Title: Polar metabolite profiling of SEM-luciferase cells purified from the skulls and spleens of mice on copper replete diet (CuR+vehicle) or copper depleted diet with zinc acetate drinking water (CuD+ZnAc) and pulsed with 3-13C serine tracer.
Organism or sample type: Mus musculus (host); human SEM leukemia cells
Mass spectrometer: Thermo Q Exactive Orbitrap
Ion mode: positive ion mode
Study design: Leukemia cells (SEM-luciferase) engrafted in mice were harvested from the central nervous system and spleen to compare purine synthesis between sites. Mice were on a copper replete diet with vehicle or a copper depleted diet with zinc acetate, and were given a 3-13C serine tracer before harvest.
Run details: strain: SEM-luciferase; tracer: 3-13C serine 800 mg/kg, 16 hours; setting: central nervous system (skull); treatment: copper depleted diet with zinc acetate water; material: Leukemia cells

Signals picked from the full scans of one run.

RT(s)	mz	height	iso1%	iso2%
545	378.050	4.4e5	-	-
545	463.063	3.2e5	-	-
545	345.018	2.7e5	-	-
545	438.196	2.5e5	-	-
545	378.971	2.4e5	-	-
545	193.008	2.4e5	-	-
545	394.961	1.8e5	-	-
545	302.052	1.8e5	-	-
545	413.371	1.5e5	-	-
545	540.040	1.5e5	-	-
546	445.357	5.8e5	-	-
546	428.359	4.8e5	-	-
546	376.974	4.6e5	-	-
546	394.331	3.1e5	-	-
546	182.077	2.5e5	-	-
546	380.970	2.4e5	-	-
546	400.284	2.3e5	-	-
546	328.111	1.9e5	-	-
546	203.061	1.4e5	-	-
546	473.235	1.3e5	-	-
546	530.988	1.3e5	-	-
547	336.126	6.6e5	-	-
547	272.993	3.5e5	-	-
547	392.965	2.8e5	-	-
547	216.982	2.7e5	-	-
547	570.424	2.1e5	-	-
547	442.338	1.8e5	-	-
547	528.989	1.7e5	-	-
547	424.341	1.3e5	-	-
549	321.040	4.6e5	-	-
549	310.101	4.2e5	-	-
549	390.968	4.1e5	-	-
549	538.044	2.3e5	-	-
549	379.088	2.0e5	-	-
549	329.047	1.9e5	-	-
549	165.067	1.6e5	-	-
549	247.082	1.4e5	-	-
549	272.010	1.4e5	-	-
549	150.058	1.1e5	-	-
550	239.047	2.5e5	-	-
551	238.087	2.0e5	-	-
552	330.032	3.2e5	-	-
552	164.055	3.2e5	-	-
552	312.103	2.5e5	-	-
552	708.481	2.5e5	-	-
552	129.065	2.1e5	-	-
552	577.380	2.0e5	-	-
552	340.012	2.0e5	-	-
552	290.018	1.9e5	-	-
552	453.029	1.7e5	-	-
552	309.117	1.6e5	-	-
552	228.119	1.5e5	-	-
552	380.080	1.4e5	-	-
553	216.045	8.4e5	-	-
553	301.042	2.6e5	-	-
553	273.992	2.4e5	-	-
553	442.093	2.1e5	-	-
553	205.189	2.0e5	-	-
553	273.007	1.9e5	-	-
553	263.080	1.6e5	-	-
553	375.072	1.5e5	-	-
553	144.157	1.4e5	-	-
553	155.106	1.4e5	-	-
553	274.989	1.3e5	-	-
553	120.101	1.2e5	-	-
554	511.064	3.3e5	-	-
554	335.044	3.0e5	-	-
554	360.133	1.8e5	-	-
554	132.101	1.7e5	-	-
554	160.096	1.4e5	-	-
554	358.352	1.3e5	-	-
556	97.028	3.8e5	-	-
556	428.115	2.4e5	-	-
556	293.105	2.0e5	-	-
556	280.153	1.7e5	-	-
556	388.235	1.3e5	-	-
557	158.044	5.5e5	-	-
557	174.997	4.1e5	-	-
557	205.080	3.4e5	-	-
557	264.040	2.1e5	-	-
557	342.053	2.1e5	-	-
557	172.071	1.9e5	-	-
557	411.355	1.7e5	-	-
558	349.001	6.0e5	-	-
558	104.070	5.4e5	-	-
558	256.088	5.1e5	-	-
558	320.047	3.6e5	-	-
558	213.014	3.3e5	-	-
558	236.994	3.3e5	-	-
558	361.035	2.7e5	-	-
558	184.086	2.7e5	-	-
558	708.454	1.7e5	-	-
558	144.987	1.7e5	-	-
558	151.096	1.6e5	-	-
558	254.102	1.5e5	-	-
558	102.091	1.3e5	-	-
559	363.037	7.2e5	-	-
559	302.075	5.8e5	-	-
559	97.028	5.5e5	-	-
559	255.003	4.9e5	-	-
559	184.084	4.7e5	-	-
559	752.041	3.9e5	-	-
559	184.007	2.6e5	-	-
559	146.044	2.3e5	-	-
559	320.095	2.3e5	-	-
559	182.080	2.2e5	-	-
559	845.411	2.2e5	-	-
559	184.089	2.1e5	-	-
559	184.056	1.9e5	-	-
559	350.997	1.9e5	-	-
559	429.264	1.9e5	-	-
559	468.989	1.8e5	-	-
559	443.279	1.7e5	-	-
559	507.046	1.6e5	-	-
560	278.078	9.0e5	-	-
560	509.010	7.1e5	34	-
560	315.047	4.9e5	-	-
560	73.076	4.6e5	-	-
560	296.086	3.5e5	-	-
560	427.063	3.3e5	-	-
560	493.000	3.2e5	-	-
560	244.052	2.7e5	-	-
560	877.009	2.4e5	-	-
560	156.987	2.4e5	-	-
560	192.032	2.3e5	-	-
560	626.004	2.2e5	-	-
560	206.064	1.8e5	-	-
560	209.043	1.8e5	-	-
560	293.071	1.8e5	-	-
560	257.071	1.7e5	-	-
560	232.125	1.6e5	-	-
560	403.096	1.6e5	-	-
560	227.063	1.5e5	-	-
560	411.141	1.4e5	-	-
561	114.066	5.2e5	-	-
561	269.203	1.8e5	-	-
561	237.031	1.8e5	-	-
561	190.070	1.3e5	-	-
561	304.054	1.3e5	-	-
562	235.052	6.7e5	-	-
562	260.045	6.6e5	-	-
562	174.039	6.1e5	-	-
562	855.037	5.7e5	33	-
562	611.068	5.2e5	-	-
562	467.987	4.0e5	-	-
562	184.139	3.3e5	-	-
562	296.053	3.0e5	-	-
562	465.964	2.6e5	-	-
562	396.177	2.0e5	-	-
562	71.939	1.9e5	-	-
562	791.123	1.8e5	-	-
562	194.084	1.2e5	-	-
564	131.117	9.9e5	-	-
564	191.065	9.8e5	-	-
564	446.069	8.7e5	-	-
564	422.013	7.4e5	-	-
564	449.979	6.9e5	37	-
564	251.081	6.6e5	-	-
564	660.009	5.6e5	44	-
564	137.065	5.0e5	-	-
564	407.021	4.6e5	-	-
564	322.063	4.4e5	-	-
564	626.084	3.8e5	-	-
564	384.058	3.1e5	-	-
564	256.024	3.0e5	-	-
564	380.149	2.7e5	-	-
564	370.033	2.7e5	-	-
564	340.071	2.7e5	-	-
564	663.981	2.5e5	-	-
564	139.058	2.4e5	-	-
564	386.073	2.1e5	-	-
564	128.034	2.1e5	-	-
564	257.036	1.7e5	-	-
564	168.075	1.7e5	-	-
564	142.049	1.4e5	-	-
564	755.110	1.3e5	-	-
565	126.054	3.2e5	-	-
565	129.018	3.1e5	-	-
565	365.087	2.7e5	-	-
565	361.100	2.6e5	-	-
565	190.107	2.5e5	-	-
565	471.972	2.0e5	-	-
565	248.071	1.8e5	-	-
565	646.010	1.6e5	-	-
565	297.045	1.4e5	-	-
565	306.070	1.2e5	-	-
566	131.162	5.5e5	-	-
566	233.022	4.2e5	-	-
566	307.054	4.1e5	-	-
566	253.061	4.1e5	-	-
566	266.080	2.1e5	-	-
566	133.060	2.0e5	-	-
566	449.311	1.3e5	-	-
567	114.091	8.1e5	-	-
567	131.033	5.8e5	-	-
567	168.065	5.3e5	-	-
567	325.063	5.2e5	-	-
567	239.027	3.8e5	-	-
567	319.063	3.5e5	-	-
567	652.019	3.1e5	-	-
567	247.087	2.7e5	-	-
567	255.058	2.6e5	-	-
567	381.024	1.7e5	-	-
567	274.033	1.7e5	-	-
567	271.069	1.7e5	-	-
567	156.029	1.6e5	-	-
567	71.938	1.6e5	-	-
568	187.079	2.1e5	-	-
568	301.055	1.8e5	-	-
568	114.110	1.6e5	-	-
568	208.168	1.5e5	-	-
569	324.079	2.9e5	-	-
569	300.073	1.7e5	-	-
569	323.095	1.6e5	-	-
569	143.044	1.2e5	-	-
569	423.070	1.2e5	-	-
570	324.045	7.7e5	-	-
570	402.066	7.3e5	-	-
570	424.066	5.2e5	-	-
570	771.057	4.4e5	-	-
570	232.077	3.4e5	-	-
570	289.045	3.3e5	-	-
570	844.407	2.9e5	-	-
570	178.070	2.9e5	-	-
570	276.109	2.4e5	-	-
570	466.033	2.2e5	-	-
570	277.093	2.2e5	-	-
570	115.050	1.9e5	-	-
570	472.311	1.7e5	-	-
570	202.107	1.4e5	-	-
570	180.065	1.2e5	-	-
570	621.406	1.2e5	-	-
572	184.066	9.2e5	-	-
572	245.036	8.0e5	-	-
572	260.069	2.9e5	-	-
572	316.070	2.2e5	-	-
572	295.102	2.0e5	-	-
572	444.283	1.9e5	-	-
572	113.023	1.9e5	-	-
572	776.051	1.7e5	-	-
572	242.061	1.5e5	-	-
572	368.297	1.5e5	-	-
572	170.092	1.4e5	-	-
572	358.351	1.4e5	-	-
572	124.039	1.3e5	-	-
572	332.047	1.2e5	-	-
573	275.080	2.5e5	-	-
573	89.107	1.8e5	-	-
573	533.354	1.6e5	-	-
573	142.122	1.1e5	-	-
574	890.099	5.8e5	-	-
574	357.106	2.8e5	-	-
574	377.998	2.4e5	-	-
574	756.142	1.8e5	-	-
574	85.076	1.2e5	-	-
574	380.318	1.1e5	-	-
575	112.039	8.5e5	-	-
575	484.077	5.2e5	-	-
575	590.989	4.4e5	50	-
575	356.006	4.1e5	-	-
575	545.994	2.9e5	-	-
575	233.062	2.6e5	-	-
575	532.087	2.5e5	-	-
575	112.086	2.5e5	-	-
575	497.012	2.3e5	-	-
575	732.011	2.3e5	-	-
575	297.123	2.1e5	-	-
575	254.102	1.9e5	-	-
575	134.117	1.9e5	-	-
575	912.137	1.8e5	-	-
575	249.039	1.8e5	-	-
575	96.044	1.7e5	-	-
575	136.112	1.6e5	-	-
575	157.079	1.6e5	-	-
575	614.450	1.4e5	-	-
575	158.080	1.3e5	-	-
575	155.106	1.2e5	-	-
575	519.227	1.1e5	-	-
576	325.078	8.0e5	-	-
576	710.042	5.9e5	-	-
576	270.141	4.3e5	-	-
576	697.068	3.7e5	-	-
576	360.033	2.8e5	-	-
576	386.042	2.5e5	-	-
576	347.151	2.4e5	-	-
576	851.065	2.3e5	-	-
576	501.039	2.2e5	-	-
576	138.042	2.0e5	-	-
576	407.085	1.4e5	-	-
576	420.296	1.1e5	-	-
577	142.033	2.8e5	-	-
577	259.121	2.2e5	-	-
577	353.098	2.0e5	-	-
578	326.995	4.3e5	-	-
578	143.023	4.0e5	-	-
578	161.992	3.0e5	-	-
578	386.991	2.4e5	-	-
578	141.980	1.8e5	-	-
578	174.075	1.5e5	-	-
578	485.081	1.2e5	-	-
580	142.020	5.9e5	-	-
580	847.093	2.8e5	-	-
580	284.033	2.8e5	-	-
580	142.018	2.4e5	-	-
580	913.102	1.6e5	-	-
580	320.987	1.4e5	-	-
580	112.112	1.0e5	-	-
581	706.069	8.7e5	20	-
581	492.049	6.5e5	-	-
581	772.080	5.8e5	46	-
581	179.981	4.9e5	-	-
581	587.032	4.0e5	-	-
581	757.057	3.4e5	-	-
581	728.051	2.0e5	-	-
581	509.068	1.5e5	-	-
581	424.341	1.2e5	-	-
582	120.966	1.0e6	-	-
582	512.023	9.3e5	19	-
582	722.477	6.7e5	-	-
582	146.164	5.8e5	-	-
582	205.020	4.2e5	-	-
582	220.000	4.2e5	-	-
582	653.041	4.1e5	-	-
582	446.007	3.6e5	-	-
582	597.966	3.2e5	-	-
582	577.380	2.1e5	-	-
582	264.052	1.8e5	-	-
582	223.030	1.7e5	-	-
582	156.101	1.7e5	-	-
582	234.072	1.6e5	-	-
582	328.096	1.4e5	-	-
582	248.071	1.4e5	-	-
582	468.360	1.3e5	-	-
582	194.084	1.2e5	-	-
582	401.039	1.1e5	-	-
583	412.367	6.3e5	-	-
583	342.996	4.5e5	-	-
583	465.992	3.0e5	-	-
583	262.095	2.5e5	-	-
583	210.074	2.4e5	-	-
583	442.338	2.1e5	-	-
583	232.136	1.9e5	-	-
583	200.183	1.3e5	-	-
584	246.043	4.6e5	-	-
584	231.007	2.1e5	-	-
584	119.085	1.6e5	-	-
584	294.106	1.2e5	-	-
584	140.070	1.1e5	-	-
584	131.085	1.1e5	-	-
584	184.096	9.2e4	-	-
585	201.963	1.3e5	-	-
585	370.149	1.2e5	-	-
585	810.568	1.1e5	-	-
587	152.034	1.0e5	-	-
588	358.081	4.6e5	-	-
588	221.074	4.3e5	-	-
588	217.079	1.9e5	-	-
588	545.953	1.6e5	-	-
588	335.082	1.5e5	-	-
588	439.357	1.3e5	-	-
588	353.308	1.3e5	-	-
588	512.382	1.1e5	-	-
588	188.127	1.0e5	-	-
589	185.989	6.1e5	-	-
589	302.988	2.4e5	-	-
589	146.081	2.1e5	-	-
589	402.970	1.7e5	-	-
589	105.104	1.5e5	-	-
589	196.096	1.1e5	-	-
590	466.067	2.6e5	-	-
590	104.110	2.2e5	-	-
590	321.079	2.2e5	-	-
590	120.044	1.2e5	-	-
591	465.049	6.6e5	-	-
591	283.958	2.2e5	-	-
591	400.954	1.6e5	-	-
591	216.083	1.4e5	-	-
591	500.939	1.4e5	-	-
591	375.072	1.0e5	-	-
591	216.060	9.4e4	-	-
591	340.071	8.8e4	-	-
592	294.092	6.0e5	-	-
592	422.956	2.3e5	-	-
592	242.061	1.6e5	-	-
592	248.081	1.6e5	-	-
592	247.082	1.4e5	-	-
592	547.949	1.1e5	-	-
592	411.091	1.0e5	-	-
592	133.079	1.0e5	-	-
592	158.117	9.8e4	-	-
592	213.158	9.7e4	-	-
593	94.045	1.3e5	-	-
593	205.002	1.2e5	-	-
595	263.116	1.0e6	14	-
595	403.096	1.5e5	-	-
595	489.332	1.3e5	-	-
595	180.065	1.1e5	-	-
595	277.190	1.0e5	-	-
595	295.091	9.7e4	-	-
596	263.080	8.8e5	-	-
